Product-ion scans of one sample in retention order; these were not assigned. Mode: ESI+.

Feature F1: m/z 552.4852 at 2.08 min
88.1136  4
120.0897  3
184.0735  3
455.1353  93
496.3470  9
511.1990  100
534.2386  4
535.2845  21
552.4840  20

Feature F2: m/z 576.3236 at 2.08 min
88.1136  44
119.0863  21
133.0653  5
235.1488  2
263.1278  9
307.1200  3
397.2007  9
411.1807  4
531.2747  53
576.3248  100

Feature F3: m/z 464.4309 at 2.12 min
88.1134  76
155.0120  3
171.1372  47
223.1637  6
292.2974  35
310.3111  21
390.2827  2
401.3438  5
411.3215  4
429.3392  15
446.2946  8
446.3191  8
447.3449  13
464.4273  100

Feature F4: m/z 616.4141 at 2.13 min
498.1523  15
557.1637  100

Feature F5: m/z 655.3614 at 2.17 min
125.1068  12
279.2188  26
301.2093  20
377.2645  9
535.4590  50
553.2516  10
553.4726  14
554.2585  7
570.2263  9
595.4877  7
595.5129  26
595.5413  6
619.4325  11
655.3532  100

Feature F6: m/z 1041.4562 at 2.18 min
510.3574  2
511.3425  3
546.3333  3
546.3539  7
547.3501  3
553.2544  100
554.2665  4
555.2777  5
921.6262  3
981.6313  5
1041.4679  86

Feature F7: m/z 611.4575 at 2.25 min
184.0734  7
279.2333  2
280.2364  2
295.1944  15
404.3608  2
506.3617  5
524.3717  100
551.4358  16
558.4590  3
576.4705  11
594.4819  9

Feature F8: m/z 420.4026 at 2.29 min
88.1130  100
139.0072  18
171.1366  97
185.0797  28
259.1505  18
313.0027  18
325.0424  15
361.2199  16
385.2924  36
403.2278  29
403.2473  19
403.3087  82
403.3411  17
420.4084  47

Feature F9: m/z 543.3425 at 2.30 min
59.0630  2
104.1083  6
270.2512  2
328.2053  2
329.2086  3
330.2085  3
341.3029  2
459.2145  3
506.2838  3
506.3575  10
513.8109  4
525.3876  2
526.4366  1
543.3423  100

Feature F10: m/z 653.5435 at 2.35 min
59.0631  11
123.0904  2
259.1653  1
263.1362  1
371.2303  1
465.2349  1
524.3599  1
525.3733  1
547.3411  1
593.2658  1
636.2778  1
636.2994  2
651.4669  2
653.5456  100

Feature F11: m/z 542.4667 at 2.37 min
89.0608  18
90.0642  5
133.0862  35
134.0897  15
135.0907  8
177.1125  11
178.1159  8
327.2023  45
328.2056  91
329.2071  100
471.4163  15
489.4301  13
507.4392  15
525.4260  57

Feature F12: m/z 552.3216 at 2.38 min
88.1131  24
184.0734  7
235.1465  3
331.1476  2
455.1371  3
496.3344  3
511.1913  4
517.4262  4
534.3805  2
534.4643  2
535.2926  5
535.3940  2
535.4312  3
552.3228  100

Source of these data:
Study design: Plasma untargeted metabolomics and lipidomics of scleroderma patients at low or high risk of pulmonary arterial hypertension (PAH) compared with healthy controls. High-risk patients underwent catheterization and were classed as normal, borderline or PAH. Blood was drawn at rest and at peak exercise.
Method: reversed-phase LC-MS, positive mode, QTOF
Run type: pooled QC
Dataset: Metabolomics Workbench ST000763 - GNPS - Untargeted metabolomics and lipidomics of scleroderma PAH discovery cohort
